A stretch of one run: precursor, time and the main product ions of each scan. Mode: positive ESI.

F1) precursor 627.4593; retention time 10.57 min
99.086	152
117.096	473
157.109	172
157.126	198
175.138	360
186.129	227
233.180	208
313.201	314
331.213	270
342.225	155
351.228	216
371.244	255
380.250	372
380.753	158
389.253	754
390.257	182
409.271	440
409.772	225
429.287	147
438.292	485
438.796	202
447.296	999
448.300	271
467.312	439
467.814	233
496.334	348
496.836	195
505.337	929
506.340	234
525.354	257
554.377	166
563.380	867
564.382	250
621.421	864
622.424	339

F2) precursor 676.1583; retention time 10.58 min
99.086	311
115.081	323
117.096	999
157.128	457
175.138	702
186.128	301
233.178	465
313.202	287
361.224	448
366.235	280
380.250	331
389.254	667
395.254	417
409.270	454
419.265	567
424.275	488
438.292	402
447.295	939
453.297	481
467.313	300
477.306	590
482.317	450
482.819	271
496.332	310
505.337	829
511.340	312
535.348	540
540.361	273
563.379	579
593.390	556
621.423	767
622.425	260
651.431	573

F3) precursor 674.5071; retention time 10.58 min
87.050	332
99.085	424
115.080	374
117.096	999
157.127	404
175.138	816
186.129	368
233.179	479
313.203	384
331.214	300
361.224	562
366.235	406
380.249	447
389.254	863
395.255	529
409.270	579
419.264	615
424.275	634
438.292	427
447.297	954
453.296	723
453.798	317
467.312	547
477.306	776
482.318	616
496.333	378
505.338	942
511.338	549
535.346	639
540.361	333
563.378	936
593.390	514
621.421	770
651.432	726

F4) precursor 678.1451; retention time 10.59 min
117.096	809
157.127	416
175.137	590
186.129	357
233.179	359
313.204	456
361.222	546
366.234	465
380.250	617
389.255	905
395.256	733
409.271	848
419.265	722
424.276	987
433.279	429
438.292	631
438.795	360
447.296	999
453.297	915
453.799	357
467.313	627
477.306	635
482.318	859
482.819	438
496.332	549
505.337	805
511.338	677
511.842	399
535.346	566
540.360	405
563.380	835
593.389	557
621.422	745
651.432	760

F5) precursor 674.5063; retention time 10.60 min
99.085	435
115.081	320
117.096	985
157.127	488
175.138	766
233.179	471
313.202	317
361.222	438
366.234	391
380.251	443
389.254	768
395.255	500
409.269	402
419.264	663
424.275	658
424.779	275
433.281	320
438.292	545
447.296	999
453.295	529
453.798	355
467.312	474
477.306	639
482.318	599
482.817	284
496.333	380
505.337	949
511.338	352
535.348	606
540.360	357
563.378	755
593.390	587
621.419	784
651.433	703

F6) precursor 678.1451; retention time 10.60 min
117.096	805
175.137	494
186.129	371
313.201	427
361.222	520
366.234	422
371.243	398
380.249	508
389.254	790
395.254	692
409.270	558
419.265	858
424.277	867
424.777	374
431.283	369
438.292	624
438.792	339
447.296	999
453.297	772
453.798	360
467.310	725
477.305	659
482.317	760
482.817	396
496.334	352
505.337	803
511.338	534
535.345	425
540.359	456
563.377	730
593.389	525
621.421	836
651.430	606

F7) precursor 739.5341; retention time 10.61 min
89.066	263
99.086	554
108.091	271
115.080	431
117.096	999
133.092	403
157.127	646
175.137	911
233.179	524
389.257	290
417.267	264
432.272	285
433.281	267
435.259	246
447.297	482
461.296	326
463.289	261
490.310	278
493.304	244
497.322	263
505.337	449
519.335	254
563.379	357
593.387	260
621.421	362
651.433	282
679.460	434
681.440	238
695.458	299
709.473	339
725.469	303
735.824	329
736.159	544
736.499	571
736.828	251
737.501	488

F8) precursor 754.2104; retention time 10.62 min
87.050	252
99.085	437
115.081	342
117.096	999
133.091	286
157.128	501
173.102	208
175.137	735
186.127	202
233.178	494
363.201	217
389.253	366
396.245	239
409.272	266
421.243	202
425.266	231
438.290	224
447.296	426
454.282	213
467.315	225
483.308	274
505.338	398
512.331	228
537.327	218
541.349	211
549.361	193
563.377	361
595.369	281
621.419	440
653.408	226
679.463	554
711.451	307
723.488	298
737.500	451
750.501	270
750.836	250

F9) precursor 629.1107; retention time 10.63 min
99.086	141
117.096	420
157.108	167
157.125	163
175.137	309
186.129	187
233.178	214
313.202	304
331.211	268
351.227	216
371.242	289
380.249	464
380.750	175
389.252	731
390.255	164
409.268	517
409.770	243
429.283	142
438.290	510
438.791	279
447.294	999
448.298	238
467.310	436
467.811	219
496.330	407
496.834	201
505.335	736
506.337	172
525.353	280
554.375	145
563.378	743
564.379	233
621.418	791
622.421	273

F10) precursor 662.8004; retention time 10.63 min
99.085	306
117.096	898
157.126	358
175.137	534
186.128	324
233.179	443
371.243	395
373.240	438
375.239	477
380.249	425
389.254	705
402.263	597
409.270	588
431.280	691
433.278	795
438.291	593
447.295	999
460.302	643
467.310	543
489.321	476
491.318	656
496.329	323
505.334	935
518.344	355
549.362	540
563.378	720
607.404	663
608.401	306
621.420	870
622.423	297

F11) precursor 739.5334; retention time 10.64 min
87.050	244
99.086	587
115.079	362
117.096	999
133.090	325
151.090	323
157.127	474
175.137	773
186.128	235
233.177	435
377.218	295
380.249	229
389.251	302
432.271	327
435.257	262
438.288	305
447.295	587
461.293	315
490.314	323
491.319	295
505.334	443
519.335	314
548.355	310
549.361	234
563.375	465
607.398	288
621.421	428
665.444	255
667.425	266
679.457	443
723.485	284
725.462	355
735.825	330
736.161	415
736.495	462
737.502	431

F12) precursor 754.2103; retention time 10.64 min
87.050	356
99.085	403
115.080	357
117.096	999
133.090	324
157.127	528
175.137	716
177.117	322
186.126	249
233.178	454
363.201	270
389.251	402
396.243	274
409.268	308
421.242	234
425.266	359
438.288	332
447.296	597
454.285	369
483.308	282
505.334	523
512.327	392
537.326	248
541.346	275
541.849	229
563.377	510
570.370	317
595.363	235
621.420	521
653.409	283
679.459	416
711.446	391
737.495	693
750.498	289
750.834	286
751.171	287

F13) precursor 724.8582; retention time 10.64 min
99.086	383
115.080	324
117.096	999
133.090	233
157.127	669
175.137	708
233.178	301
361.221	240
389.256	314
402.261	236
409.266	225
410.262	251
419.263	298
424.273	378
438.290	246
447.292	299
453.292	254
468.301	339
477.303	353
482.317	286
482.815	229
497.318	237
505.334	224
535.345	252
563.375	365
565.356	226
593.387	273
621.418	286
651.430	300
679.457	400
681.438	220
709.466	285
721.146	237
721.486	569
721.820	504
722.157	339

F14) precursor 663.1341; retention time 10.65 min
99.085	361
117.096	808
157.127	373
175.137	486
373.239	388
375.237	702
380.248	442
389.253	814
402.260	573
409.269	583
431.281	760
433.278	917
438.290	583
447.293	999
460.302	674
460.805	304
467.309	500
489.323	569
489.825	314
491.319	743
496.330	402
505.334	892
518.343	393
525.349	307
547.362	306
549.360	602
563.379	778
607.401	597
621.419	831
622.421	299

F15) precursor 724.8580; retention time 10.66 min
99.085	417
115.080	463
117.096	999
133.091	223
157.126	460
175.137	685
233.178	423
375.238	229
389.253	436
417.265	223
419.260	250
433.278	261
438.291	248
439.279	401
447.292	458
449.273	331
467.309	263
468.298	275
475.309	247
477.302	299
497.323	256
505.334	489
507.320	258
535.345	232
563.376	371
565.353	270
621.417	345
623.396	310
651.433	227
665.447	280
679.460	433
681.439	354
709.466	295
721.486	478
721.819	361
722.151	254

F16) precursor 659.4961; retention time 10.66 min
99.085	308
115.080	422
117.096	957
157.125	444
175.137	747
186.128	331
215.148	299
233.179	340
313.201	322
373.239	360
375.238	587
380.248	453
389.253	873
402.260	534
409.266	588
431.281	597
433.279	851
438.289	483
438.792	310
447.294	999
460.302	576
460.804	399
467.309	470
489.321	542
491.319	816
496.331	380
505.334	967
518.345	469
547.363	308
549.360	665
563.377	765
607.401	689
621.418	820

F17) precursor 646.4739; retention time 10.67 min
99.085	194
108.091	180
115.080	226
117.096	445
157.107	179
157.127	213
175.137	485
186.128	357
233.176	333
313.202	333
331.211	299
351.227	183
371.243	262
380.249	315
389.251	684
409.270	502
429.283	180
438.289	529
438.790	219
445.278	245
447.293	999
448.296	250
467.309	429
467.809	251
496.331	380
496.830	221
505.333	799
506.338	230
525.351	308
563.374	748
564.381	241
621.416	763
622.419	221
643.435	510
643.770	374
644.104	359

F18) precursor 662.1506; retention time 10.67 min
99.086	323
115.080	284
117.095	871
157.108	288
157.127	430
175.137	610
186.128	285
233.178	350
313.200	294
373.239	385
375.238	512
380.249	401
389.253	829
402.261	419
409.269	428
431.281	599
433.278	779
438.291	598
447.293	999
460.302	563
467.311	468
489.321	514
491.319	752
496.332	344
505.334	857
518.345	357
549.361	646
563.377	749
607.400	686
621.417	867
622.419	283

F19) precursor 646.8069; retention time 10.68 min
99.086	169
115.080	258
117.096	640
157.109	217
157.126	244
175.137	428
186.128	181
233.178	240
313.202	334
331.211	270
351.229	281
371.245	259
380.249	396
380.750	208
389.253	869
409.270	713
409.772	204
429.284	194
438.292	507
438.794	223
445.279	216
447.294	999
448.298	217
467.309	578
467.813	262
496.331	433
496.836	226
505.335	848
506.340	258
525.354	252
554.373	212
563.378	801
564.379	300
621.418	903
622.424	293
643.771	286

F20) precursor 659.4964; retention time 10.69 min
99.086	358
117.096	919
157.127	412
175.137	660
186.128	279
233.178	429
313.200	354
331.212	314
371.245	316
373.239	388
375.237	585
380.248	436
389.254	831
402.260	660
402.761	268
409.270	560
431.282	680
431.784	291
433.279	778
438.291	542
447.296	999
460.304	631
460.804	341
467.311	477
489.322	603
491.322	763
505.336	923
518.344	331
549.362	616
563.377	696
607.404	583
621.420	763
622.420	314

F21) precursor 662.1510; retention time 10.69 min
99.086	348
115.080	338
117.096	841
157.127	464
175.137	624
186.128	374
233.178	434
313.201	345
373.241	443
375.237	730
380.248	449
389.253	983
402.263	697
409.270	519
431.282	650
431.783	307
433.278	963
438.290	696
447.294	994
460.303	652
467.311	455
489.322	687
491.321	934
496.330	407
505.335	952
518.346	421
547.361	362
549.362	731
563.376	829
607.404	835
621.418	999

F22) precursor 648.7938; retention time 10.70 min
99.086	173
117.096	459
157.108	207
157.125	171
175.138	414
186.128	286
233.178	250
313.201	347
331.212	236
342.225	197
351.228	346
371.244	334
380.250	564
380.750	172
389.253	827
390.255	168
409.269	666
409.772	316
429.284	183
438.290	749
438.792	389
447.295	999
448.298	255
467.310	683
467.813	327
496.332	452
496.833	279
505.336	872
506.339	247
525.352	330
525.854	234
554.375	262
563.376	813
564.381	208
621.420	863
622.420	304

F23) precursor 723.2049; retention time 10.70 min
99.087	317
115.080	243
117.096	999
133.091	277
157.126	412
175.137	724
233.178	364
333.189	228
380.247	396
381.239	318
389.252	506
391.232	364
409.269	320
410.260	445
438.289	404
439.281	500
447.293	570
449.274	281
467.311	338
468.303	486
468.804	229
497.321	392
505.333	507
507.315	345
526.346	343
526.847	248
555.361	289
563.376	512
565.356	379
621.417	529
623.399	267
679.459	495
681.441	423
720.814	417
721.150	470
721.484	480

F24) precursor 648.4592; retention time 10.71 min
99.086	159
115.080	181
117.096	495
157.108	171
175.137	328
186.128	235
233.178	215
313.200	294
331.210	267
351.228	299
371.242	243
380.248	481
380.749	170
389.252	700
409.269	557
409.771	257
438.289	680
438.792	311
447.294	999
448.297	238
467.309	535
467.813	312
487.327	158
496.331	428
496.833	202
503.320	160
505.334	876
506.339	233
525.353	285
525.856	189
554.374	207
563.377	746
564.380	236
583.394	155
621.418	840
622.423	293

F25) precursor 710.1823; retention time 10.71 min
87.049	257
99.085	386
115.080	308
117.096	999
133.091	249
157.110	235
157.127	498
175.137	676
186.128	247
233.178	309
347.208	232
380.250	260
388.246	283
389.250	331
405.246	385
417.268	377
419.262	229
433.277	291
438.289	382
446.287	387
447.295	579
463.290	408
467.308	285
475.308	295
475.810	266
491.318	227
504.331	349
505.335	559
521.329	251
533.350	280
563.377	558
579.371	357
621.422	450
637.413	350
679.460	466
695.457	422

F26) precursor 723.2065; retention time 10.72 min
87.050	304
99.086	504
115.081	353
117.096	999
157.127	457
175.137	743
177.117	278
233.178	530
380.246	334
381.238	395
389.252	476
391.233	394
409.268	342
410.259	421
438.284	503
439.280	530
447.294	756
449.274	437
467.310	378
468.303	502
496.332	344
497.322	472
497.823	367
505.335	579
526.344	434
555.364	416
563.374	513
565.356	290
584.385	294
621.420	620
623.399	401
679.459	649
681.438	449
720.816	508
721.148	686
721.484	500

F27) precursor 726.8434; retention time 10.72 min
99.085	486
117.096	999
157.126	505
175.137	883
177.117	402
233.178	445
380.249	516
381.241	675
389.253	746
391.234	492
409.268	688
409.770	388
410.260	838
438.291	677
438.790	409
439.281	955
447.293	957
449.273	512
467.309	623
468.302	932
468.804	389
496.330	522
497.321	891
505.335	841
507.316	382
525.348	487
526.342	881
526.844	453
555.364	656
563.377	820
565.356	390
584.385	461
621.419	764
623.402	464
679.459	870
681.442	606

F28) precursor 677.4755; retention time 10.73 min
115.081	425
117.095	999
157.128	441
175.137	788
233.179	419
371.242	328
389.253	481
395.254	408
402.262	342
409.270	303
419.262	506
424.272	359
424.777	295
431.278	382
433.278	384
438.291	359
447.294	953
453.296	454
460.304	301
467.309	393
477.308	369
482.314	391
491.319	341
505.331	490
511.338	359
535.350	393
540.354	297
549.358	330
563.377	452
593.382	333
621.416	464
651.425	349

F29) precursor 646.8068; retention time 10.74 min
99.086	139
115.080	144
117.096	542
157.108	194
157.126	179
175.137	346
186.128	240
233.178	241
313.202	272
331.212	226
351.228	243
371.242	214
380.249	394
380.751	132
389.253	742
390.256	143
409.269	556
409.771	203
429.283	137
438.289	552
438.791	252
447.295	999
448.299	251
467.311	515
467.813	249
496.331	368
496.831	156
505.335	895
506.339	227
525.353	269
525.855	138
554.374	184
563.377	817
564.380	244
621.419	827
622.422	270

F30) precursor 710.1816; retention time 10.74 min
87.049	292
99.086	368
115.079	291
117.096	999
133.090	321
157.127	502
175.137	779
186.128	383
191.131	326
233.178	587
347.204	359
359.226	272
380.247	316
388.244	337
389.253	542
405.247	405
409.267	345
417.267	461
419.263	299
438.291	313
446.286	546
447.294	771
463.287	505
467.310	333
475.309	546
504.329	566
505.335	779
521.332	411
533.351	424
562.370	290
563.376	669
579.374	408
621.418	675
637.415	528
679.460	627
695.458	636

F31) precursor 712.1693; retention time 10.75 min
99.085	334
117.096	791
157.126	488
175.137	599
186.128	421
233.179	388
313.201	340
359.226	413
380.249	443
388.246	516
389.253	601
405.247	516
409.269	585
417.267	585
438.291	595
446.287	787
446.789	397
447.293	999
463.290	472
467.311	514
475.310	677
475.811	347
496.333	529
504.329	747
504.832	356
505.335	864
521.332	333
525.353	364
533.350	495
562.371	456
563.377	694
579.374	377
621.417	684
637.413	436
679.460	697
695.455	667

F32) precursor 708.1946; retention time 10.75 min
99.086	393
115.080	429
117.096	999
157.127	421
175.137	798
186.127	330
233.178	594
347.206	429
359.225	301
380.247	308
388.246	329
389.252	576
405.249	420
409.268	402
417.266	481
438.291	479
446.286	551
446.791	310
447.294	800
463.289	414
467.311	450
475.308	514
475.809	317
496.331	314
504.330	506
505.336	737
521.331	391
533.350	363
563.376	623
579.370	352
621.419	576
637.412	510
679.460	605
695.456	613
706.137	357
706.473	345

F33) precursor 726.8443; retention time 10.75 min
99.086	340
117.096	652
157.127	455
175.137	547
177.117	432
186.128	346
233.178	361
333.192	319
380.248	516
381.238	521
389.253	599
391.233	450
409.267	601
410.261	517
438.291	621
439.281	728
439.784	325
447.294	999
449.273	438
467.310	482
467.810	340
468.300	613
468.801	362
496.333	544
497.323	662
497.822	328
505.334	673
526.342	584
526.844	344
563.376	660
565.361	320
584.387	404
621.421	755
623.403	370
679.464	603
681.441	434

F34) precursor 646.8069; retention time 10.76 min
99.086	166
117.096	436
157.109	192
157.125	165
175.137	366
186.128	231
233.178	212
313.201	239
331.211	235
351.227	233
371.243	234
380.248	400
380.749	133
389.253	691
390.256	126
409.270	493
409.770	225
429.284	154
438.289	479
438.791	233
447.294	999
448.297	217
467.310	423
467.811	234
496.332	375
496.835	192
503.321	127
505.335	819
506.339	213
525.353	227
525.853	122
554.374	147
563.378	724
564.379	234
621.419	780
622.424	264

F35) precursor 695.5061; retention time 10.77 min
87.050	308
99.085	437
115.080	469
117.096	999
157.127	556
175.137	831
186.127	321
233.177	447
361.222	450
366.232	283
380.249	367
389.251	589
395.255	359
409.269	415
419.261	646
424.273	581
438.289	518
447.294	860
453.294	570
467.309	415
477.306	556
482.317	482
496.329	324
505.335	727
511.335	470
511.840	290
535.347	720
540.357	422
563.377	739
593.386	396
621.416	579
648.111	374
651.431	615
679.460	776

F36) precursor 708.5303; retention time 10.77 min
87.049	309
99.086	316
115.080	380
117.096	999
133.090	300
157.127	509
175.136	757
186.128	308
233.178	455
380.248	347
388.246	508
389.252	613
405.249	562
409.268	484
417.268	548
438.291	463
446.288	579
447.294	779
463.289	567
467.309	425
475.309	529
496.330	345
504.331	510
505.336	702
521.332	391
533.349	425
562.368	403
563.376	606
579.370	388
621.418	587
637.414	370
679.458	762
695.455	551
706.142	375
706.475	362
706.810	301

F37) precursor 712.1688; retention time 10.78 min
99.085	389
115.080	357
117.096	800
157.126	417
175.137	565
186.127	424
347.207	405
380.248	510
388.246	533
389.253	797
405.248	712
409.270	536
409.771	328
417.265	544
438.290	696
446.287	600
446.791	365
447.293	999
463.289	551
467.310	623
475.308	771
475.809	419
496.329	555
504.327	797
504.828	410
505.334	877
521.331	488
525.354	333
533.350	585
562.369	480
563.375	798
579.370	384
621.417	760
637.413	537
679.459	913
695.452	767

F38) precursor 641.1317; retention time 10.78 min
87.050	200
99.086	191
108.091	160
115.081	263
117.096	723
157.108	203
157.127	269
175.137	605
186.128	199
233.178	313
313.202	234
331.211	255
351.229	178
371.244	189
380.249	277
389.253	713
390.254	136
409.270	402
409.770	176
438.290	395
438.791	157
447.295	999
448.296	186
467.312	340
467.812	169
496.328	238
496.830	145
503.322	113
505.335	843
506.338	177
525.355	223
554.368	106
563.376	712
564.381	198
621.419	633
622.420	170

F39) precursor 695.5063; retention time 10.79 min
99.086	362
115.080	358
117.096	999
157.126	521
175.138	648
186.129	288
233.178	443
313.201	299
361.223	406
366.232	268
380.249	328
389.254	622
395.254	396
409.269	429
419.264	664
424.275	535
438.292	475
447.296	916
453.296	519
453.799	281
467.311	382
477.304	588
482.318	634
496.333	274
505.337	821
511.337	384
525.351	273
535.347	588
540.356	327
563.378	667
593.388	469
621.418	768
651.429	670
679.460	735
680.463	270

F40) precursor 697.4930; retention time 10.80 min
117.095	881
157.126	403
175.137	555
186.128	356
313.202	347
361.223	473
366.234	412
380.249	564
389.253	705
395.254	622
409.271	593
419.265	703
424.274	782
424.776	368
438.292	702
447.295	999
453.296	843
453.800	419
467.310	693
477.305	683
482.317	801
482.816	326
496.330	486
505.337	712
511.335	622
511.836	325
525.353	353
535.348	442
540.359	435
563.378	696
569.378	326
593.389	548
621.417	763
651.427	601
679.459	750
680.463	341

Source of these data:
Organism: Mus musculus
Acquired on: impact
Preparation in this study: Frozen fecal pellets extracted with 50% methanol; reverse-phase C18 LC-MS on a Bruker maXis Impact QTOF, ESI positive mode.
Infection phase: post
Method: LC-MS C18 positive ESI, maXis Impact
Material: feces
Time: day 64 post-infection
Latitude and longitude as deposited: 32.84 N, 117.26 W
Extract: 50% methanol
Treatment: Trypanosoma cruzi infection (CL+Luc)
Health: Chagas disease (infected)
